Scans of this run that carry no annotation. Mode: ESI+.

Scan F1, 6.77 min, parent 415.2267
<mz_array>89.0461 130.0449 143.0841 147.0823 164.9880 176.8649 181.1763 187.1263 200.1124 208.0200 222.1102 293.1828 313.6873 351.1964 383.1782 384.2118 386.2338 412.2476</mz_array>
<intensity_array>0.26 0.29 0.28 0.24 0.25 0.23 0.24 0.28 0.36 0.23 0.33 0.46 0.25 0.59 1.00 0.36 0.26 0.35</intensity_array>

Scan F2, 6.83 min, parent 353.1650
<mz_array>105.0723 110.1072 130.0392 133.0616 136.0305 160.9910 175.1436 178.9989 181.0319 187.0985 189.0865 223.0429 229.0500 259.0982 267.1450 283.0714 285.0743 317.0455</mz_array>
<intensity_array>0.53 0.44 0.41 0.56 0.42 1.00 0.43 0.79 0.52 0.43 0.46 0.53 0.63 0.74 0.51 0.76 0.50 0.48</intensity_array>

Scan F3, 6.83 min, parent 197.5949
<mz_array>106.9906 110.0237 110.9709 119.0488 129.0666 138.0647 138.9454 140.9640 151.0776 152.0773 156.9685 160.0381 160.9921 178.0716 179.0010 184.0490 184.0814 192.0125</mz_array>
<intensity_array>0.26 0.28 0.27 0.44 0.40 0.29 0.29 0.28 0.27 0.26 0.33 0.28 1.00 0.24 0.41 0.25 0.28 0.24</intensity_array>

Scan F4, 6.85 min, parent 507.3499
<mz_array>95.0937 104.1065 128.0068 155.0270 184.0728 217.1052 235.1369 259.1015 311.2616 367.1471 371.1548 375.1957 397.1894 399.2404 405.3041 445.1917 491.7634 505.3377</mz_array>
<intensity_array>0.49 0.50 0.37 0.39 0.37 0.36 0.35 0.37 0.56 0.53 0.75 0.40 0.40 0.39 0.37 0.38 0.44 1.00</intensity_array>

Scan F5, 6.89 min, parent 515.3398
<mz_array>95.0859 147.1162 151.0701 171.0611 177.1590 189.1356 189.1739 233.0935 248.9270 321.1982 327.1900 383.2185 386.1580 389.1755 426.2643 483.2993 491.1941 494.3886</mz_array>
<intensity_array>0.69 0.79 0.71 0.85 0.73 1.00 0.79 0.89 0.71 0.73 0.82 0.84 0.71 0.74 0.79 0.74 0.76 0.77</intensity_array>

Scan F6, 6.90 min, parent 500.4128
<mz_array>119.0904 129.0764 133.0845 144.1009 222.0748 236.1487 237.1501 238.1495 283.7049 311.0794 325.1411 340.8630 357.2092 438.3875 439.8242 462.2038 482.3803 483.4015</mz_array>
<intensity_array>0.08 0.08 0.08 0.12 0.07 1.00 0.15 0.14 0.07 0.08 0.08 0.08 0.10 0.08 0.09 0.08 0.18 0.09</intensity_array>

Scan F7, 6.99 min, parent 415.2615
<mz_array>119.1037 123.0390 125.9571 135.1177 157.8603 179.0639 213.1285 244.1182 247.1033 262.1462 266.1476 286.1715 296.1800 301.1342 302.0801 351.1926 353.2228 383.2177</mz_array>
<intensity_array>0.54 0.46 0.50 0.54 0.60 0.57 0.50 0.55 0.48 0.47 0.49 0.50 0.50 0.56 0.50 1.00 0.48 0.64</intensity_array>

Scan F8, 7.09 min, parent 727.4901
<mz_array>107.0846 207.0882 233.1543 269.2113 293.0842 321.1801 353.2020 366.1944 367.1856 368.1941 382.1945 383.2109 404.2230 413.2782 415.2498 428.2844 439.2048 473.7124</mz_array>
<intensity_array>0.49 0.78 0.36 0.35 0.35 0.45 0.40 0.43 1.00 0.53 0.36 0.45 0.40 0.47 0.97 0.41 0.64 0.35</intensity_array>

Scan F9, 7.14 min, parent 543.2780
<mz_array>125.0183 133.0843 159.1104 172.1172 247.2110 321.1826 328.1451 331.2422 335.2644 381.2029 382.2022 383.2164 423.2161 425.2216 425.2504 483.2379 485.2884 541.3372</mz_array>
<intensity_array>0.16 0.17 0.11 0.12 0.14 0.11 0.11 0.11 0.13 1.00 0.12 0.17 0.17 0.13 0.12 0.20 0.13 0.12</intensity_array>

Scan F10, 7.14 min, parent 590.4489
<mz_array>121.0665 133.0836 147.0777 171.0404 223.0995 241.1232 246.1404 247.2056 286.3059 291.2344 308.1779 309.1290 371.2357 376.8943 430.2147 521.2667 560.8293 568.8091</mz_array>
<intensity_array>0.74 1.00 0.65 0.64 0.72 0.66 0.66 0.82 0.86 0.70 0.72 0.68 0.70 0.66 0.73 0.68 0.72 0.70</intensity_array>

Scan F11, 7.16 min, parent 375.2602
<mz_array>132.0923 133.0998 146.0969 153.1247 165.0649 165.1033 168.0883 183.1159 228.0916 240.1073 247.1029 248.1272 254.1482 275.1382 295.1528 308.1567 316.6806 324.1587</mz_array>
<intensity_array>0.69 0.65 0.64 0.64 0.61 0.78 0.59 1.00 0.70 0.65 0.65 0.70 0.62 0.67 0.61 0.72 0.68 0.68</intensity_array>

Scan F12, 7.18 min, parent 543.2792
<mz_array>160.1161 190.9466 244.3044 267.1287 286.3138 291.2306 293.1695 311.1898 326.2332 341.3300 373.6515 381.2024 382.2061 395.4754 484.2188 496.1650 515.3214 540.4063</mz_array>
<intensity_array>0.26 0.24 0.28 0.24 0.25 0.28 0.26 0.24 0.29 0.29 0.24 1.00 0.28 0.25 0.24 0.24 0.24 0.35</intensity_array>

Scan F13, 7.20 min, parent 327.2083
<mz_array>105.0682 119.0850 121.1015 131.0501 143.0844 147.0766 157.1022 159.0784 161.0501 165.0660 167.0853 175.0711 181.1000 183.0788 183.1154 186.2197 198.1363 209.0932</mz_array>
<intensity_array>0.26 0.43 0.41 0.26 0.28 0.22 0.28 0.22 0.20 0.34 0.21 0.25 0.24 0.21 0.28 1.00 0.20 0.27</intensity_array>

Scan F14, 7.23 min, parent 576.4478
<mz_array>133.0984 144.0902 185.0711 236.1511 247.1561 268.1251 283.6917 286.3117 298.1867 299.3427 323.8828 359.2049 405.2282 454.8438 487.3315 558.4130 559.4110 573.3702</mz_array>
<intensity_array>0.28 0.25 0.27 1.00 0.26 0.25 0.25 0.69 0.28 0.26 0.26 0.32 0.25 0.27 0.28 0.32 0.31 0.25</intensity_array>

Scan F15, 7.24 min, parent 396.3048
<mz_array>83.0359 93.0716 130.0467 173.0813 226.1240 227.0978 229.1447 230.1489 231.1489 260.1934 266.1375 273.1149 292.1038 296.1991 339.1418 342.8836 364.2632 366.2776</mz_array>
<intensity_array>0.22 0.22 0.24 0.36 0.23 0.22 1.00 0.43 0.33 0.24 0.24 0.23 0.21 0.52 0.37 0.23 0.22 0.28</intensity_array>

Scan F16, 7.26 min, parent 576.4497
<mz_array>104.1054 184.0733 197.1094 218.9302 227.0977 236.1490 252.1183 255.2027 261.0963 291.2302 308.2335 333.1719 389.1520 425.2952 434.3088 468.4164 514.1699 574.3808</mz_array>
<intensity_array>0.28 0.27 0.29 0.31 0.27 1.00 0.30 0.27 0.41 0.28 0.29 0.27 0.27 0.27 0.32 0.27 0.32 0.39</intensity_array>

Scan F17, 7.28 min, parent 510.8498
<mz_array>104.1055 135.1144 139.1637 186.1178 224.0965 232.0556 235.1372 274.7034 321.1826 347.2131 352.2155 352.2678 380.6944 411.7571 412.7494 483.3435 494.8170 508.3301</mz_array>
<intensity_array>0.59 0.42 0.39 0.42 0.42 0.43 0.44 0.46 0.58 0.39 0.42 0.42 0.48 0.43 0.43 0.39 0.51 1.00</intensity_array>

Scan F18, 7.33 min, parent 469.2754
<mz_array>121.0985 131.0836 137.1005 143.0805 187.1456 199.1139 211.1495 219.1218 225.1793 238.1407 243.1331 267.2231 277.0167 326.2167 349.2094 409.2311 410.2367 412.2500</mz_array>
<intensity_array>0.23 0.22 0.20 0.23 0.21 0.21 0.27 0.22 0.23 0.19 0.22 0.25 0.23 0.54 0.20 1.00 0.23 0.25</intensity_array>

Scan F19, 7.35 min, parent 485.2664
<mz_array>98.9736 134.1061 146.9981 176.0773 195.1056 227.9565 236.1497 237.1239 263.1265 301.6786 313.1875 327.6874 381.2015 382.2061 383.2137 425.2316 426.2406 437.1721</mz_array>
<intensity_array>0.43 0.41 0.43 0.40 0.39 0.46 0.40 0.39 0.45 0.44 0.40 0.44 0.80 0.55 0.65 0.73 1.00 0.43</intensity_array>

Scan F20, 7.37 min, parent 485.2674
<mz_array>95.0860 137.0563 163.1476 192.9597 220.1099 221.1299 233.0269 246.0404 315.2303 361.1777 381.1931 383.2119 384.2211 386.1975 417.8335 425.2344 427.2465 445.2778</mz_array>
<intensity_array>0.54 0.59 0.71 0.60 0.55 0.64 0.56 0.55 0.53 0.53 1.00 0.72 0.74 0.60 0.64 0.91 0.74 0.53</intensity_array>

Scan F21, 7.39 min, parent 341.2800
<mz_array>97.0661 105.0692 129.0652 133.0636 135.0759 145.0883 148.1223 165.1238 187.1429 188.9688 190.0731 197.1291 213.1498 226.1209 231.0682 297.1807 303.1496 324.3631</mz_array>
<intensity_array>0.68 0.51 0.52 0.60 0.57 0.61 0.54 1.00 0.59 0.66 0.52 0.54 0.57 0.59 0.51 0.55 0.52 0.56</intensity_array>

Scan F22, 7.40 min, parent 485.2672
<mz_array>145.0979 167.0269 205.1196 260.0618 283.1757 293.1423 367.2279 368.2310 373.3824 381.1978 383.2189 417.2640 425.2352 426.2377 427.2443 428.2552 453.2535 483.2603</mz_array>
<intensity_array>0.20 0.18 0.18 0.18 0.21 0.17 0.24 0.22 0.18 0.21 0.27 0.18 0.32 0.36 1.00 0.28 0.19 0.19</intensity_array>

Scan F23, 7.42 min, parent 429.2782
<mz_array>106.0619 111.0447 123.1160 145.1001 151.0823 189.0315 242.0168 263.1268 264.1388 267.7827 269.1622 279.0508 315.0602 319.2214 323.6605 330.1776 385.2041 427.3003</mz_array>
<intensity_array>0.30 0.34 0.36 0.30 0.34 0.36 0.30 1.00 0.34 0.33 0.44 0.36 0.40 0.32 0.37 0.50 0.37 0.38</intensity_array>

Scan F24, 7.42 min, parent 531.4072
<mz_array>104.1081 109.0965 132.9835 157.1006 163.0838 199.1488 225.1581 230.0918 234.1490 236.1492 261.1218 410.2328 469.2557 470.3004 473.2986 474.2959 528.4214 529.4066</mz_array>
<intensity_array>0.65 0.35 0.37 0.32 0.31 0.35 0.34 0.34 0.35 0.54 0.33 0.43 0.67 0.43 1.00 0.74 0.68 0.33</intensity_array>

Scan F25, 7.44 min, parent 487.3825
<mz_array>107.0872 133.0247 161.0921 172.0568 176.8888 181.0477 181.0852 193.0838 318.9013 322.2368 352.2373 383.2146 426.2280 441.2860 444.8555 445.1200 449.1814 485.3231</mz_array>
<intensity_array>0.43 0.41 0.40 0.38 0.40 0.44 0.40 0.49 0.45 0.39 0.45 1.00 0.63 0.41 0.40 0.42 0.52 0.46</intensity_array>

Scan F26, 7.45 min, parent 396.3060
<mz_array>121.0751 134.0690 135.1173 175.0117 200.1443 229.1462 230.2004 254.1733 261.1462 289.1346 296.1978 296.2207 320.2285 329.8919 345.2608 366.2762 367.2781 393.2181</mz_array>
<intensity_array>0.24 0.24 0.24 0.34 0.33 1.00 0.28 0.27 0.40 0.24 0.41 0.24 0.25 0.29 0.30 0.56 0.37 0.27</intensity_array>

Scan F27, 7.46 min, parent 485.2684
<mz_array>109.0994 131.0829 133.0936 163.1016 173.0974 183.1157 205.1079 213.1656 273.1507 347.1909 376.1984 383.2160 399.2440 421.0367 425.2268 426.1982 442.1938 450.7435</mz_array>
<intensity_array>0.58 0.80 0.52 0.50 0.59 0.50 0.78 0.57 0.59 0.51 0.51 0.72 0.84 0.58 1.00 0.58 0.74 0.60</intensity_array>

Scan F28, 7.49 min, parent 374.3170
<mz_array>112.9869 158.0575 163.1067 178.1055 196.1079 206.1040 222.1016 226.1149 240.1024 241.0610 241.1043 248.1177 249.1217 268.1542 286.1439 310.2143 315.1803 349.1215</mz_array>
<intensity_array>0.42 0.52 0.47 0.53 0.48 0.42 1.00 0.46 0.44 0.42 0.85 0.67 0.43 0.43 0.50 0.43 0.43 0.43</intensity_array>

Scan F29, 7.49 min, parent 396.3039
<mz_array>123.1160 133.0294 179.0901 224.1498 225.0506 229.1464 230.1521 247.9513 255.0944 256.1158 269.1394 278.1870 296.1961 308.1984 326.2094 336.2678 377.1682 380.8958</mz_array>
<intensity_array>0.17 0.16 0.18 0.17 0.16 1.00 0.21 0.17 0.18 0.17 0.17 0.20 0.27 0.16 0.16 0.16 0.17 0.16</intensity_array>

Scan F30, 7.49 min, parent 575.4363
<mz_array>123.1028 158.9596 163.0483 167.1425 184.0688 236.1513 247.0620 247.0996 271.0136 277.1729 322.6551 327.0891 338.1528 347.2497 349.1788 353.2206 395.1506 487.3320</mz_array>
<intensity_array>0.66 0.65 0.69 0.66 0.92 0.72 0.76 0.68 0.68 0.65 0.79 0.72 0.68 0.69 0.65 1.00 0.86 0.99</intensity_array>

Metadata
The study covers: Acropora, Porites
Acquired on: maXis
Setting: Starbuck island
Method: maXis qTOF positive mode
Extract: 70% methanol
Material: coral or algae tissue disc
Transect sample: E
Data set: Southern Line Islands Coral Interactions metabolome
